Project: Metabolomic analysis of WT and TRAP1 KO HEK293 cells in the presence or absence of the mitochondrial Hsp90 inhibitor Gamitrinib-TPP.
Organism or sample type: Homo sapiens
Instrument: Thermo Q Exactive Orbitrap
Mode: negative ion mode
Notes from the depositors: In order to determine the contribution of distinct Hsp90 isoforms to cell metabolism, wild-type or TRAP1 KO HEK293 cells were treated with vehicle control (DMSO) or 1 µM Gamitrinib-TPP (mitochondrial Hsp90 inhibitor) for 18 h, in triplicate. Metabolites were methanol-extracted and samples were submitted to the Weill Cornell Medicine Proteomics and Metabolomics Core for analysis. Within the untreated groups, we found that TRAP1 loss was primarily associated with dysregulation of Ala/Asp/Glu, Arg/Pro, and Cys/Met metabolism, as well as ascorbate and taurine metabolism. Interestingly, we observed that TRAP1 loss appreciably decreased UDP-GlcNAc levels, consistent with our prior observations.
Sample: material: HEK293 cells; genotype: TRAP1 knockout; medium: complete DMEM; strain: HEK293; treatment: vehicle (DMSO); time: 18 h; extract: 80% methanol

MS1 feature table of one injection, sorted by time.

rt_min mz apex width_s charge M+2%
8.71 227.961 4.6e4 12 - -
8.71 424.068 3.6e4 6 - -
8.71 323.024 3.5e4 15 - -
8.71 114.060 3.5e4 11 - -
8.71 339.123 3.2e4 10 - -
8.71 317.015 2.7e4 13 - -
8.71 575.094 2.5e4 6 - -
8.71 226.003 2.4e4 16 - -
8.73 355.046 5.5e4 14 - -
8.73 270.047 4.3e4 18 - -
8.73 534.069 3.9e4 11 - -
8.73 278.026 3.6e4 17 - -
8.73 444.069 3.1e4 11 - -
8.73 212.999 3.1e4 77 - -
8.73 80.975 3.0e4 27 - -
8.73 168.078 2.6e4 18 - -
8.75 224.023 1.6e5 19 - -
8.75 226.012 1.5e5 20 - -
8.75 164.012 6.6e4 15 - -
8.75 128.044 6.5e4 10 - -
8.75 594.093 5.3e4 14 - -
8.75 390.019 3.7e4 23 - -
8.75 166.009 3.0e4 9 - -
8.75 188.093 2.9e4 17 - -
8.77 127.998 1.4e5 8 - -
8.77 128.011 1.3e5 6 - -
8.77 139.051 6.3e4 24 - -
8.77 377.037 5.8e4 15 - -
8.77 208.029 5.7e4 14 - -
8.77 237.092 5.0e4 17 - -
8.77 156.013 4.8e4 13 - -
8.77 459.040 4.2e4 18 - -
8.77 244.985 3.3e4 27 - -
8.77 112.023 3.3e4 22 - -
8.77 91.004 3.3e4 14 - -
8.77 161.036 2.3e4 9 - -
8.80 146.046 2.6e5 5 - -
8.80 135.045 1.0e5 27 - -
8.80 141.012 7.5e4 33 - -
8.80 465.048 3.2e4 14 - -
